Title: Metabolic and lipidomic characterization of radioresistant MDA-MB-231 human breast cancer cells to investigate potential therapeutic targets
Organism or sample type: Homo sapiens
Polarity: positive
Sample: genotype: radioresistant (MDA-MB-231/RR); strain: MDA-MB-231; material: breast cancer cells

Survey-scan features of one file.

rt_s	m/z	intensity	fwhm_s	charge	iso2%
70	563.2	2.9e4	5	-	-
70	592.2	2.5e4	1	-	-
70	616.1	2.3e4	7	-	-
70	598.9	2.2e4	1	-	-
70	631.2	2.1e4	3	1	-
70	1032.4	2.0e4	2	-	-
70	623.8	1.9e4	9	-	-
70	721.7	1.9e4	2	-	-
70	812.9	1.9e4	2	1	-
70	816.9	2.7e4	3	-	-
70	744.4	2.3e4	6	-	-
70	776.5	2.3e4	6	-	-
70	1034.1	2.2e4	6	-	-
70	641.2	2.1e4	9	-	-
70	843.1	2.1e4	2	-	-
70	628.1	2.1e4	5	-	-
70	702.4	1.9e4	3	-	-
70	832.8	3.1e4	2	-	-
70	590.8	2.2e4	4	-	-
71	532.1	3.5e4	6	-	-
71	733.4	3.0e4	4	-	-
71	798.0	2.4e4	8	-	-
71	1038.9	1.9e4	3	-	-
71	615.2	3.5e4	4	-	-
71	595.2	3.2e4	2	-	-
71	780.3	2.3e4	6	-	-
71	829.7	2.0e4	2	-	-
71	810.8	2.0e4	1	-	-
71	984.5	1.9e4	5	-	-
71	822.3	2.8e4	8	-	-
71	826.3	2.5e4	8	-	-
71	591.2	2.5e4	3	-	-
71	776.7	2.5e4	10	-	-
71	1037.4	2.5e4	2	-	-
71	606.5	2.4e4	2	-	-
71	577.6	2.2e4	5	-	-
71	833.5	2.2e4	1	-	-
71	813.2	2.1e4	4	-	-
71	643.0	1.9e4	6	-	-
71	611.1	3.6e4	1	-	-
71	796.4	3.0e4	6	-	-
71	985.2	2.5e4	11	-	-
71	596.8	2.0e4	6	-	-
71	795.2	1.9e4	1	-	-
71	793.0	1.9e4	2	-	-
71	578.8	3.2e4	6	-	-
71	592.8	3.1e4	8	-	-
71	985.1	2.6e4	7	-	-
71	565.1	1.9e4	5	-	-
71	592.4	3.1e4	2	-	-
71	626.5	2.3e4	11	-	-
71	594.2	2.1e4	1	-	-
71	842.4	2.0e4	1	1	-
71	828.9	2.4e4	11	-	-
71	828.9	2.0e4	1	-	-
71	740.5	1.9e4	2	-	-
71	584.6	3.3e4	2	-	-
71	797.1	3.3e4	6	-	-
71	775.4	2.4e4	4	-	-
71	794.4	2.4e4	3	-	-
71	822.6	2.1e4	2	-	-
71	576.1	2.1e4	7	-	-
72	610.1	3.0e4	1	-	-
72	1071.5	2.6e4	3	-	-
72	835.4	2.4e4	18	-	-
72	735.5	2.0e4	5	-	-
72	825.1	2.0e4	1	-	-
72	778.3	1.9e4	2	-	-
72	623.1	1.9e4	7	-	-
72	629.5	1.9e4	3	-	-
72	594.6	3.4e4	3	-	-
72	532.2	3.0e4	7	-	-
72	593.2	2.9e4	1	-	-
72	606.8	2.6e4	9	-	-
72	606.9	2.5e4	15	-	-
72	631.0	2.3e4	1	-	-
72	817.5	2.3e4	1	-	-
72	579.4	2.2e4	1	-	-
72	612.2	2.1e4	5	-	-
72	831.2	2.1e4	9	-	-
72	598.0	2.1e4	3	-	-
72	580.2	2.0e4	10	-	-
72	575.8	2.0e4	2	-	-
72	834.4	2.7e4	4	-	-
72	639.7	2.2e4	7	-	-
72	762.9	2.1e4	2	-	-
72	747.4	2.0e4	7	-	-
72	831.4	2.0e4	6	-	-
72	784.6	3.4e4	12	-	-
72	798.7	3.0e4	11	-	-
72	783.6	2.5e4	3	-	-
72	614.1	2.4e4	8	-	-
72	813.6	2.1e4	6	-	-
72	613.4	2.1e4	2	-	-
72	1168.1	2.1e4	1	1	-
72	639.0	2.0e4	5	-	-
72	747.6	1.9e4	3	-	-
72	1009.7	3.0e4	3	-	-
72	1168.4	2.4e4	5	-	-
72	684.2	2.3e4	3	-	-
72	687.2	2.2e4	6	-	-
72	680.2	2.2e4	4	-	-
72	774.0	2.1e4	6	-	-
72	830.6	2.1e4	12	-	-
72	772.5	2.1e4	12	-	-
72	766.4	2.1e4	11	-	-
72	851.1	2.0e4	3	-	-
72	733.5	3.2e4	7	-	-
72	578.1	3.1e4	5	-	-
72	615.0	3.1e4	15	-	-
72	595.4	2.6e4	1	-	-
72	789.8	2.6e4	2	-	-
72	809.0	2.4e4	6	1	-
72	687.3	2.4e4	6	-	-
72	943.6	2.2e4	1	-	-
72	770.4	2.1e4	2	-	-
72	586.4	2.0e4	1	-	-
72	1042.1	2.0e4	4	-	-
72	895.7	3.1e4	10	1	-
72	812.5	2.7e4	4	-	-
72	718.5	2.2e4	4	-	-
72	707.5	2.2e4	8	-	-
72	828.3	2.2e4	3	-	-
72	776.8	2.1e4	2	-	-
72	623.3	1.9e4	1	-	-
72	592.3	2.7e4	1	-	-
72	625.1	2.7e4	3	-	-
72	1008.5	1.9e4	4	-	-
73	1013.7	3.5e4	2	-	-
73	613.1	2.7e4	5	-	-
73	763.5	2.6e4	2	-	-
73	1041.7	2.6e4	1	1	-
73	746.8	2.6e4	2	-	-
73	706.4	2.5e4	9	-	-
73	626.0	2.4e4	5	-	-
73	602.3	2.2e4	1	-	-
73	721.5	2.1e4	7	-	-
73	628.8	2.0e4	3	-	-
73	836.6	1.9e4	5	-	-
73	782.5	3.1e4	10	-	-
73	832.7	2.9e4	5	-	-
73	758.1	2.9e4	2	-	-
73	608.2	2.8e4	3	-	-
73	1035.7	2.7e4	9	-	-
73	894.7	2.6e4	8	-	-
73	815.6	2.5e4	5	-	-
73	833.9	2.5e4	4	-	-
73	794.4	2.5e4	4	-	-
73	721.3	2.5e4	9	-	-
73	839.7	2.2e4	3	-	-
73	687.9	2.1e4	3	-	-
73	769.3	2.0e4	8	-	-
73	1055.1	1.9e4	1	-	-
73	808.7	3.1e4	5	-	-
73	975.8	2.4e4	0	-	-
73	1032.4	2.3e4	2	-	-
73	824.6	2.3e4	1	-	-
73	793.4	2.3e4	3	-	-
73	840.3	1.9e4	2	-	-
73	835.1	2.8e4	2	-	-
73	577.0	2.5e4	6	-	-
73	748.2	2.4e4	7	-	-
73	632.9	2.2e4	6	-	-
73	944.2	2.1e4	5	-	-
73	1057.3	1.9e4	1	1	-
73	849.6	1.9e4	4	-	-
73	792.4	2.5e4	6	1	-
73	775.0	2.4e4	2	-	-
73	840.9	2.4e4	9	1	-
73	986.3	2.3e4	11	-	-
73	773.1	2.0e4	3	-	-
73	484.7	2.0e4	6	-	-
73	817.8	3.1e4	2	-	-
73	817.6	3.1e4	2	-	-
73	821.4	2.8e4	3	-	-
73	600.6	2.8e4	6	-	-
73	537.2	2.7e4	4	-	-
73	586.1	2.5e4	8	-	-
73	822.9	2.5e4	9	-	-
73	590.7	2.5e4	5	-	-
73	598.9	2.5e4	1	1	-
73	704.6	2.3e4	3	-	-
73	742.5	2.0e4	6	-	-
73	1069.5	2.0e4	2	-	-
73	592.5	3.0e4	2	1	-
73	612.8	2.6e4	3	-	-
73	625.6	1.9e4	1	-	-
73	747.4	2.2e4	5	-	-
73	774.4	2.6e4	9	-	-
73	662.5	2.4e4	2	-	-
74	610.4	2.9e4	3	-	-
74	841.0	2.1e4	1	-	-
74	797.2	2.1e4	2	-	-
74	744.4	1.9e4	5	-	-
74	814.6	3.2e4	3	-	-
74	809.4	2.3e4	12	-	-
74	640.9	2.3e4	20	-	-
74	628.9	2.0e4	7	-	-
74	748.4	2.0e4	11	-	-
74	821.0	2.6e4	12	-	-
74	986.5	2.0e4	3	1	-
74	813.5	1.9e4	2	-	-
74	733.7	3.0e4	4	1	-
74	762.8	2.6e4	2	-	-
74	1039.3	1.9e4	3	-	-
74	827.6	1.9e4	3	-	-
74	832.5	1.9e4	1	-	-
74	759.5	2.7e4	6	-	-
74	586.4	2.1e4	1	-	-
74	1037.8	2.0e4	7	-	-
74	746.5	3.2e4	7	-	-
74	576.6	2.7e4	7	-	-
74	563.3	2.4e4	1	-	-
74	719.5	2.0e4	3	-	-
74	610.7	3.5e4	1	-	-
74	810.5	2.9e4	4	-	-
74	785.7	2.6e4	5	-	-
74	625.2	2.5e4	5	-	-
74	590.9	2.4e4	3	-	-
74	735.5	2.3e4	8	-	-
74	897.0	2.2e4	2	-	-
74	485.1	2.1e4	3	-	-
74	607.3	2.1e4	5	-	-
74	685.0	2.0e4	4	-	-
74	793.2	1.9e4	2	-	-
74	815.9	3.0e4	2	-	-
74	720.6	2.8e4	2	-	-
74	622.8	2.6e4	7	-	-
74	812.2	2.4e4	5	-	-
74	685.7	2.2e4	3	-	-
74	898.0	2.1e4	2	-	-
74	1056.2	2.1e4	3	-	-
75	608.9	3.5e4	2	-	-
75	775.0	2.6e4	19	-	-
75	508.7	2.4e4	8	1	-
75	508.8	2.3e4	1	1	-
75	639.3	2.2e4	3	-	-
75	790.6	2.1e4	3	-	-
75	618.0	2.0e4	1	-	-
75	703.8	1.9e4	2	-	-
75	704.4	2.9e4	8	1	-
75	577.8	2.7e4	6	-	-
75	825.1	2.5e4	14	1	-
75	752.4	1.9e4	2	-	-
75	816.5	3.2e4	5	-	-
75	607.8	2.4e4	5	-	-
75	730.6	2.0e4	4	-	-
75	827.0	3.2e4	3	1	-
75	775.1	2.7e4	3	-	-
75	1035.6	2.7e4	15	-	-
75	746.7	2.6e4	3	-	-
75	596.1	2.3e4	5	-	-
75	1034.3	2.3e4	4	-	-
75	676.9	1.9e4	1	-	-
75	774.1	1.9e4	4	-	-
75	616.1	1.9e4	5	-	-
75	784.5	3.5e4	3	-	-
75	790.7	2.5e4	14	-	-
75	795.9	2.4e4	2	-	-
75	835.5	2.1e4	7	-	-
75	672.2	2.0e4	4	-	-
75	631.3	2.0e4	2	-	-
75	1013.7	3.5e4	2	-	-
75	1009.3	3.5e4	8	-	-
75	595.7	2.9e4	6	-	-
75	823.4	2.6e4	8	-	-
75	783.4	2.5e4	4	-	-
75	684.2	2.3e4	4	-	-
75	687.9	2.0e4	9	-	-
75	839.5	1.9e4	1	-	-
75	896.1	3.2e4	5	-	-
75	768.7	2.6e4	3	-	-
75	631.0	2.5e4	9	-	-
75	630.7	2.3e4	1	-	-
75	1058.3	2.0e4	1	-	-
75	851.3	2.0e4	5	-	-
75	835.5	2.0e4	2	-	-
75	563.1	3.1e4	11	-	-
75	703.5	3.0e4	7	1	-
75	613.0	2.8e4	9	-	-
75	985.3	2.5e4	7	-	-
75	627.5	2.2e4	6	-	-
75	623.5	2.0e4	5	-	-
75	583.0	2.0e4	7	-	-
75	629.1	1.9e4	3	-	-
75	754.5	1.9e4	2	-	-
76	783.6	2.5e4	8	-	-
76	772.5	2.3e4	7	-	-
76	759.8	2.3e4	1	-	-
76	815.6	2.1e4	2	-	-
76	598.9	2.0e4	1	-	-
76	809.6	2.0e4	6	-	-
76	1033.2	1.9e4	8	-	-
76	641.6	1.9e4	3	-	-
76	815.1	3.4e4	5	-	-
76	833.2	3.0e4	4	-	-
76	684.1	2.8e4	8	-	-
76	622.9	2.3e4	4	-	-
76	1040.8	2.1e4	7	1	-
76	613.3	2.0e4	5	-	-
76	1014.6	1.9e4	2	-	-
76	578.5	2.7e4	7	-	-
76	831.3	2.4e4	5	-	-
76	796.9	2.3e4	5	-	-
76	639.1	2.0e4	1	-	-
76	821.9	2.0e4	6	-	-
76	646.5	2.0e4	4	-	-
76	806.7	3.1e4	1	-	-
76	615.0	2.9e4	4	-	-
76	816.2	2.4e4	1	-	-
76	822.3	2.3e4	5	-	-
76	825.9	2.1e4	1	-	-
76	564.2	1.9e4	10	-	-
76	785.4	3.2e4	7	-	-
76	768.3	3.0e4	3	-	-
76	824.1	2.2e4	5	-	-
76	706.7	2.1e4	2	-	-
76	772.8	2.1e4	2	-	-
76	823.0	2.1e4	1	-	-
76	811.4	1.9e4	1	-	-
76	794.4	2.7e4	3	-	-
76	623.8	2.4e4	2	-	-
76	895.4	3.2e4	7	-	-
76	626.7	3.1e4	21	-	-
76	832.8	2.9e4	9	-	-
76	798.2	2.8e4	8	-	-
76	617.0	2.5e4	6	-	-
76	985.3	2.5e4	9	-	-
76	780.6	2.3e4	8	-	-
76	843.4	1.9e4	1	-	-
77	834.0	2.8e4	6	-	-
77	627.8	2.4e4	11	-	-
77	1032.6	2.2e4	5	-	-
77	622.8	2.1e4	9	-	-
77	639.8	2.1e4	4	-	-
77	813.6	2.1e4	4	-	-
77	733.1	2.1e4	3	-	-
77	744.5	2.0e4	5	-	-
77	796.4	2.8e4	5	-	-
77	532.2	2.7e4	6	1	-
77	796.0	2.5e4	24	-	-
77	831.6	2.0e4	1	-	-
77	624.8	2.6e4	3	-	-
77	814.6	2.5e4	8	-	-
77	720.8	2.2e4	1	-	-
77	748.6	2.2e4	6	-	-
77	597.0	2.0e4	2	-	-
77	896.7	2.0e4	1	-	-
77	598.4	1.9e4	5	-	-
77	783.8	1.9e4	1	-	-
77	784.3	1.9e4	1	-	-
77	608.2	3.2e4	4	-	-
77	799.6	2.7e4	6	-	-
77	718.4	2.4e4	6	-	-
77	809.6	2.3e4	4	-	-
77	775.5	2.2e4	4	-	-
77	590.5	2.1e4	5	-	-
77	686.1	2.0e4	10	-	-
77	776.1	2.3e4	6	-	-
77	1070.5	2.0e4	4	-	-
77	732.1	2.1e4	1	-	-
77	707.6	2.0e4	6	-	-
77	798.2	3.0e4	14	-	-
77	826.3	2.4e4	10	1	-
77	766.2	2.1e4	3	-	-
77	810.7	2.6e4	4	-	-
77	704.5	2.3e4	4	-	-
77	583.1	2.1e4	5	-	-
77	1044.2	1.9e4	3	-	-
78	593.9	3.1e4	15	-	-
78	615.1	2.9e4	4	-	-
78	583.0	2.0e4	5	-	-
78	592.9	3.4e4	9	-	-
78	790.5	2.3e4	2	-	-
78	894.9	2.2e4	6	-	-
78	484.8	2.1e4	8	-	-
78	813.8	2.3e4	4	-	-
78	833.5	2.3e4	6	-	-
78	834.4	2.3e4	6	-	-
78	687.1	2.2e4	3	-	-
78	1098.6	2.2e4	1	-	-
78	772.6	2.1e4	6	-	-
78	796.7	1.9e4	1	-	-
78	578.5	3.1e4	12	-	-
78	824.1	2.6e4	7	-	-
78	896.8	2.3e4	3	-	-
78	703.9	2.2e4	2	-	-
78	641.4	2.1e4	2	-	-
78	1039.5	1.9e4	5	-	-
78	810.7	3.6e4	5	-	-
78	706.5	3.0e4	7	-	-
78	608.2	2.9e4	9	-	-
78	746.3	2.5e4	2	-	-
78	586.4	2.5e4	4	-	-
78	747.5	2.4e4	4	-	-
78	1168.5	2.3e4	3	-	-
78	829.0	2.1e4	1	-	-
78	775.7	2.0e4	12	-	-
78	762.0	2.9e4	2	-	-
78	730.5	2.6e4	4	-	-
